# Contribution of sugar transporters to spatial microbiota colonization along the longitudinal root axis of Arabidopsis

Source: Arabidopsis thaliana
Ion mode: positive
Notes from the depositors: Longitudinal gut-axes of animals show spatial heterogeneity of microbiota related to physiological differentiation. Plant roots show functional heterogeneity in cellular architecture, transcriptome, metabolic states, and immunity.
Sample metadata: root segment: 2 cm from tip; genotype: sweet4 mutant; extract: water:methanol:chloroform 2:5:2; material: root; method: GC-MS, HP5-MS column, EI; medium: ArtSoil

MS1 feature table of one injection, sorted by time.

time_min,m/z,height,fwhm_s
14.09,204.0,5.1e3,3
14.09,437.1,1.6e3,2
14.10,218.1,4.1e3,3
14.11,193.0,2.5e3,2
14.11,178.0,2.0e3,2
14.11,209.1,1.2e4,2
14.11,224.1,1.1e4,2
14.11,194.1,4.9e3,2
14.11,119.0,3.9e3,3
14.11,179.0,3.3e3,2
14.11,192.0,1.7e3,2
14.11,203.0,1.6e3,2
14.11,190.0,1.4e3,5
14.11,165.0,1.3e3,2
14.12,292.1,8.6e3,2
14.12,219.1,3.4e3,3
14.12,293.1,3.1e3,2
14.12,231.1,2.1e3,3
14.12,271.0,1.6e3,2
14.12,220.0,1.5e3,2
14.12,294.1,1.3e3,3
14.12,333.1,8.4e3,2
14.12,305.1,3.5e3,2
14.12,277.1,1.6e3,3
14.20,174.1,2.1e3,2
14.20,316.1,2.6e3,2
14.20,173.0,2.0e3,2
14.26,379.2,2.9e3,2
14.28,200.0,4.2e3,2
14.28,119.0,3.0e3,3
14.28,304.0,1.8e3,2
14.28,226.0,1.7e3,2
14.28,346.1,1.3e3,2
14.28,101.0,8.9e3,2
14.28,172.1,7.6e3,2
14.28,205.1,7.3e3,2
14.28,116.0,7.0e3,2
14.28,176.0,6.5e3,2
14.28,204.1,6.3e3,2
14.28,232.0,4.6e3,2
14.28,214.1,4.6e3,2
14.28,156.0,4.4e3,2
14.28,258.1,3.7e3,2
14.28,230.0,3.7e3,2
14.28,163.0,3.7e3,2
14.28,264.1,3.6e3,2
14.28,244.0,3.3e3,2
14.28,288.1,3.3e3,2
14.28,113.0,3.1e3,3
14.28,118.0,2.9e3,3
14.28,261.1,2.9e3,2
14.28,190.0,2.8e3,2
14.28,85.0,2.7e3,2
14.28,99.0,2.7e3,2
14.28,228.0,2.5e3,2
14.28,233.0,2.3e3,2
14.28,248.0,2.2e3,2
14.28,332.1,2.2e3,2
14.28,422.1,2.0e3,2
14.28,144.0,2.0e3,3
14.28,186.0,1.9e3,2
14.28,229.0,1.9e3,2
14.28,177.0,1.7e3,2
14.28,307.1,1.7e3,3
14.28,378.1,1.6e3,2
14.28,392.1,1.6e3,2
14.28,202.0,1.5e3,2
14.28,242.0,1.5e3,2
14.28,259.0,1.4e3,3
14.28,302.1,1.4e3,2
14.28,114.0,1.3e3,3
14.28,170.0,1.3e3,2
14.29,231.1,1.1e4,2
14.29,143.0,9.8e3,2
14.29,189.1,7.8e3,2
14.29,191.1,7.1e3,3
14.29,247.1,6.8e3,3
14.29,218.1,5.7e3,3
14.29,257.0,3.6e3,3
14.29,215.1,3.3e3,2
14.29,216.0,3.0e3,2
14.29,406.1,2.4e3,1
14.29,272.1,2.3e3,2
14.29,145.0,2.2e3,2
14.29,206.0,2.0e3,2
14.29,347.1,2.0e3,4
14.29,234.0,1.9e3,2
14.29,201.0,1.8e3,2
14.29,192.0,1.7e3,3
14.29,300.0,1.6e3,2
14.29,185.0,1.5e3,3
14.29,262.0,1.4e3,2
14.29,141.0,1.4e3,3
14.29,168.0,1.4e3,2
14.29,169.0,1.3e3,3
14.29,183.0,1.3e3,2
14.29,128.0,2.4e3,3
14.29,203.0,2.2e3,3
14.29,331.1,1.4e3,4
14.30,256.0,1.8e3,3
14.32,275.1,2.7e3,2
14.32,333.1,1.9e3,4
14.32,211.0,2.6e3,2
14.32,160.0,1.7e3,4
14.35,336.1,1.7e3,4
14.35,345.1,1.5e3,5
14.36,264.1,1.1e4,2
14.36,279.1,2.8e3,2
14.38,242.0,3.9e3,2
14.38,281.0,3.6e3,2
14.38,369.0,1.4e3,2
14.39,221.1,8.9e3,2
14.39,295.0,2.7e3,2
14.39,159.0,2.3e3,2
14.39,292.1,2.1e3,2
14.39,219.0,4.6e3,2
14.39,347.1,2.2e3,2
14.39,83.0,2.2e3,2
14.39,244.1,1.6e3,2
14.39,335.2,7.0e3,2
14.39,243.1,4.0e3,2
14.39,271.1,3.1e3,2
14.39,220.1,1.5e3,2
14.40,307.1,2.0e3,2
14.42,255.0,1.5e3,2
14.42,345.1,3.0e3,3
14.42,202.0,1.3e3,3
14.43,249.0,1.4e3,2
14.43,156.0,2.7e3,2
14.43,327.0,2.4e3,2
14.43,405.1,2.2e3,2
14.44,129.0,1.0e4,2
14.44,213.0,7.7e3,2
14.44,227.0,1.9e3,2
14.46,241.0,1.7e3,2
14.47,179.0,1.8e3,2
14.49,156.0,1.7e3,4
14.50,129.0,7.4e3,4
14.50,176.0,1.9e3,2
14.50,258.0,1.9e3,2
14.50,232.0,1.5e3,4
14.50,245.1,6.8e3,2
14.50,246.1,3.1e3,2
14.50,288.1,2.3e3,3
14.52,242.0,3.0e3,2
14.53,204.1,6.2e3,2
14.53,231.1,3.6e3,4
14.53,244.1,2.2e3,3
14.53,262.1,2.0e3,2
14.53,334.1,1.7e3,2
14.53,230.0,1.6e3,3
14.53,277.1,1.2e4,2
14.53,189.1,1.1e4,2
14.53,191.0,7.0e3,2
14.53,202.0,2.6e3,2
14.53,389.1,1.8e3,2
14.53,364.2,7.7e3,2
14.53,89.0,5.3e3,4
14.53,172.0,5.2e3,3
14.53,263.1,3.4e3,2
14.53,190.0,2.9e3,3
14.53,291.1,2.5e3,2
14.53,114.0,2.1e3,2
14.53,216.1,2.0e3,2
14.53,256.0,1.7e3,2
14.54,335.1,5.0e3,2
14.58,365.1,7.8e3,2
14.58,221.1,5.0e3,3
14.58,345.1,3.3e3,2
14.58,271.0,2.8e3,2
14.58,466.2,1.6e3,2
14.59,220.1,9.3e3,2
14.59,89.0,7.2e3,3
14.59,301.1,3.5e3,2
14.59,163.0,3.4e3,3
14.59,361.1,3.1e3,2
14.59,161.0,2.9e3,2
14.59,375.1,2.7e3,2
14.59,233.1,2.6e3,2
14.59,197.0,2.2e3,2
14.59,291.1,2.0e3,3
14.59,177.0,1.9e3,3
14.59,90.0,1.7e3,3
14.59,406.2,1.7e3,2
14.59,346.0,1.3e3,2
14.59,347.1,1.3e3,2
14.59,143.0,1.1e4,2
14.59,319.1,1.1e4,2
14.59,160.0,5.5e3,2
14.59,435.2,5.3e3,2
14.59,142.0,5.2e3,3
14.59,118.0,4.4e3,2
14.59,113.0,4.0e3,2
14.59,145.0,3.9e3,2
14.59,135.0,3.8e3,3
14.59,119.0,3.4e3,3
14.59,208.0,3.3e3,2
14.59,169.0,3.0e3,2
14.59,227.0,2.6e3,2
14.59,273.1,2.1e3,2
